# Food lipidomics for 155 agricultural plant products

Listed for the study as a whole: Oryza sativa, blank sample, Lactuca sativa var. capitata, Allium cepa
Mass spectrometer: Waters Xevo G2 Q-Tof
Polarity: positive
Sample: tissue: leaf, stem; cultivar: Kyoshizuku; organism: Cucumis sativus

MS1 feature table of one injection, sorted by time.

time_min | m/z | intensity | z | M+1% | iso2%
14.03 | 188.958 | 7.9e2 | - | - | -
14.03 | 128.110 | 3.5e2 | - | - | -
14.04 | 170.131 | 8.7e2 | - | - | -
14.05 | 171.146 | 1.0e3 | - | - | -
14.05 | 146.982 | 5.4e2 | - | - | -
14.05 | 391.285 | 4.8e2 | - | - | -
14.07 | 169.133 | 5.7e2 | - | - | -
14.07 | 171.150 | 1.0e3 | - | - | -
14.09 | 190.961 | 7.0e2 | - | - | -
14.09 | 188.960 | 7.0e2 | - | - | -
14.09 | 197.002 | 3.7e2 | - | - | -
14.10 | 170.129 | 6.0e2 | - | - | -
14.11 | 129.102 | 3.6e2 | - | - | -
14.11 | 190.957 | 8.5e2 | - | - | -
14.11 | 183.144 | 3.4e2 | - | - | -
14.12 | 182.989 | 4.2e2 | - | - | -
14.14 | 188.961 | 7.0e2 | - | - | -
14.14 | 197.000 | 4.5e2 | - | - | -
14.16 | 169.131 | 4.8e2 | - | - | -
14.17 | 146.982 | 5.0e2 | - | - | -
14.19 | 114.088 | 5.4e2 | - | - | -
14.19 | 188.953 | 7.1e2 | - | - | -
14.26 | 170.139 | 3.6e2 | - | - | -
14.26 | 197.000 | 3.6e2 | - | - | -
14.27 | 198.100 | 3.7e2 | - | - | -
14.28 | 195.134 | 4.9e2 | - | - | -
14.29 | 144.981 | 9.6e2 | - | - | -
14.29 | 188.957 | 1.0e3 | - | - | -
14.30 | 171.147 | 8.3e2 | - | - | -
14.31 | 182.988 | 9.5e2 | - | - | -
14.31 | 169.134 | 4.9e2 | - | - | -
14.31 | 146.983 | 5.1e2 | - | - | -
14.31 | 128.107 | 4.9e2 | - | - | -
14.32 | 190.961 | 8.3e2 | - | - | -
14.33 | 170.130 | 6.8e2 | - | - | -
14.34 | 172.148 | 5.8e2 | - | - | -
14.36 | 182.986 | 3.8e2 | - | - | -
14.37 | 190.958 | 1.0e3 | - | - | -
14.37 | 155.972 | 4.0e2 | - | - | -
14.38 | 188.960 | 1.0e3 | - | - | -
14.40 | 169.128 | 3.9e2 | - | - | -
14.40 | 197.005 | 3.6e2 | - | - | -
14.41 | 129.097 | 4.0e2 | - | - | -
14.43 | 197.001 | 3.5e2 | - | - | -
14.44 | 149.024 | 3.8e2 | - | - | -
